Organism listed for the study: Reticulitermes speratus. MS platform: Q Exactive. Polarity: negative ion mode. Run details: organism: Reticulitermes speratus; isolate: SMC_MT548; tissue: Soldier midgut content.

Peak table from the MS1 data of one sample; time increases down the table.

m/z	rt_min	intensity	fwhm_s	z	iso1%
788.5334	33.25	2.3e4	39	-	-
936.5369	33.25	1.8e4	16	-	-
824.4832	33.25	1.4e4	10	-	-
888.5632	33.29	1.4e4	16	-	-
312.9120	33.29	1.2e4	52	-	-
397.3673	33.32	1.6e4	15	-	-
421.8410	33.35	1.3e4	37	-	-
598.5037	33.39	3.3e4	12	-	-
317.8797	33.39	1.5e4	168	-	-
363.8753	33.39	1.2e4	25	-	-
374.8944	33.42	1.8e4	31	-	-
902.5058	33.46	3.4e4	8	-	-
996.4952	33.46	3.2e4	11	1	72
872.5993	33.46	2.8e4	11	1	73
230.9854	33.46	1.4e4	96	-	-
614.8256	33.46	1.3e4	44	-	-
555.7963	33.46	1.3e4	17	-	-
241.9457	33.49	2.5e4	17	-	-
363.9546	33.49	2.0e4	45	-	-
261.8506	33.49	1.8e4	37	-	-
266.9680	33.49	1.7e4	45	-	-
252.9157	33.49	1.5e4	47	-	-
253.9182	33.49	1.4e4	70	-	-
257.9127	33.49	1.4e4	47	-	-
230.9554	33.49	1.3e4	80	-	-
617.4983	33.53	3.0e4	8	-	-
475.8113	33.53	1.8e4	41	-	-
330.8985	33.53	1.5e4	45	-	-
703.5381	33.57	2.1e4	14	-	-
858.5471	33.57	1.3e4	16	-	-
849.5489	33.63	2.1e4	12	-	-
786.5703	33.63	1.7e4	12	-	-
311.8512	33.63	1.5e4	29	-	-
811.5307	33.66	3.1e4	25	-	-
475.8479	33.66	1.4e4	44	-	-
850.4827	33.70	1.8e4	13	-	-
866.4547	33.70	1.6e4	17	-	-
427.8553	33.70	1.5e4	93	-	-
482.8099	33.73	1.9e4	62	-	-
557.8320	33.73	1.7e4	39	-	-
